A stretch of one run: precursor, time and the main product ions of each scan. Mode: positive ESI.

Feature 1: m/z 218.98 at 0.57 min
84.9598:39 116.9886:55 134.9991:163 144.9835:37 153.0099:46 162.9940:193 172.9784:171 182.9617:61 190.9891:999 200.9733:944

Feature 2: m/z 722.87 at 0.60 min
80.9481:999 82.9452:285 96.9218:112 98.9190:61 138.9068:147 140.9040:75 196.8654:328 198.8627:250 254.8243:404 256.8209:462 258.8182:114 314.7800:36 372.7402:148 374.7341:59 432.6956:82

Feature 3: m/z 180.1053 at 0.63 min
78.9849:16 80.9482:20 82.0141:5 85.0285:6 96.9954:125 100.0244:46 115.0061:11 118.0350:14 121.0885:13 127.0391:6 134.0964:25 162.0551:6 162.0915:146 180.1043:999

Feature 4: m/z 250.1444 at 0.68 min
84.0444:9 96.0443:8 98.0599:8 126.0552:28 126.0914:8 138.0552:36 140.0710:10 144.0660:7 154.0865:39 158.0815:9 160.1125:9 168.0657:11 176.1075:19 182.0810:8 188.1077:7 190.0869:11 190.1230:24 200.0918:8 204.1017:20 204.1387:13 206.1175:20 218.1026:16 222.1137:10 232.0980:30 232.1338:47 250.1442:999

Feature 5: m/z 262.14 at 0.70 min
126.0552:334 170.0619:454 174.9387:474 192.9496:373 197.9542:174 197.9923:291 198.1275:147 202.1233:356 212.0731:373 212.0921:157 216.1026:586 216.1387:287 218.1180:380 244.0960:405 244.1351:999

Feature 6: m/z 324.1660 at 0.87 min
83.0492:49 84.0446:52 85.0285:49 87.0443:194 88.0759:77 94.0653:42 95.0494:42 98.0602:125 99.0439:41 101.0602:32 111.0443:43 112.0759:48 113.0596:51 115.0392:42 116.0708:63 126.0912:38 128.0708:62 130.0865:653 137.0598:42 139.0394:38 144.1023:65 146.0814:222 148.0972:40 160.0974:157 172.0970:42 178.1075:40 204.1239:60 242.1023:49 248.1497:37 256.1184:41 260.1137:98 274.1290:227 288.1444:42 292.1391:999 306.1554:159 324.1683:520

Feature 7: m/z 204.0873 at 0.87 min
84.0446:394 85.0286:53 96.0445:146 97.0285:124 98.0602:141 99.0442:46 109.0286:42 114.0552:36 126.0552:767 127.0391:69 138.0552:999 144.0658:441 162.0764:35 168.0658:158 186.0764:136 204.0861:93

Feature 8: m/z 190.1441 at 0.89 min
88.0759:335 132.1021:999 158.1179:54 190.1442:183

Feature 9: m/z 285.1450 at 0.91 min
93.0698:6 95.0855:6 97.0283:18 107.0856:8 109.0645:5 110.0603:6 111.0441:6 123.0803:5 124.0760:7 128.0707:7 138.0549:8 138.0913:10 145.1006:7 156.1021:5 161.0960:5 178.0860:6 179.1054:5 193.0989:6 195.1132:9 197.0925:116 221.0932:7 224.1162:45 225.0892:5 225.1248:54 226.1316:33 239.1032:84 239.1399:59 241.1322:5 241.1915:10 249.1257:7 252.1109:92 253.1190:17 267.0984:19 267.1342:17 270.1214:150 285.1446:999

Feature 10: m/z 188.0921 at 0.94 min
82.0653:79 83.0494:270 84.0446:867 85.0287:386 86.0603:113 96.0444:31 98.0603:61 100.0759:66 110.0603:145 111.0443:616 114.0551:73 126.0552:680 128.0708:999 129.0548:126 142.0506:41 142.0863:77 146.0814:177 152.0708:88 156.0659:33 170.0814:350 188.0920:265

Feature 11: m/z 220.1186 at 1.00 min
82.0654:94 83.0494:231 84.0446:213 85.0287:350 85.0647:36 86.0602:122 97.0283:44 98.0603:64 100.0756:39 110.0602:190 111.0442:651 113.0599:92 114.0548:70 114.0913:30 124.0755:36 125.0597:36 126.0552:308 128.0707:999 129.0548:182 142.0503:35 142.0865:106 146.0812:99 152.0709:138 156.0656:39 160.0967:49 170.0815:955 176.1070:42 188.0920:378 188.1280:39 202.1070:88 202.1233:62

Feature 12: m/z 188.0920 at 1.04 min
82.0654:138 83.0494:415 84.0446:998 85.0286:267 86.0602:145 87.0440:35 96.0444:71 97.0285:48 98.0602:107 99.0443:41 100.0759:77 110.0603:249 111.0442:703 114.0551:151 124.0757:37 126.0551:665 128.0708:999 129.0547:148 142.0499:37 142.0863:165 146.0814:234 152.0709:114 156.0658:56 170.0815:468 170.1179:40 188.0919:277

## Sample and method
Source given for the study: environmental samples
MS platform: Q Exactive
Setting: coral reef, Moorea
Material: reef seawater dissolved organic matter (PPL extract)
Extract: solid-phase extraction (PPL)
Study: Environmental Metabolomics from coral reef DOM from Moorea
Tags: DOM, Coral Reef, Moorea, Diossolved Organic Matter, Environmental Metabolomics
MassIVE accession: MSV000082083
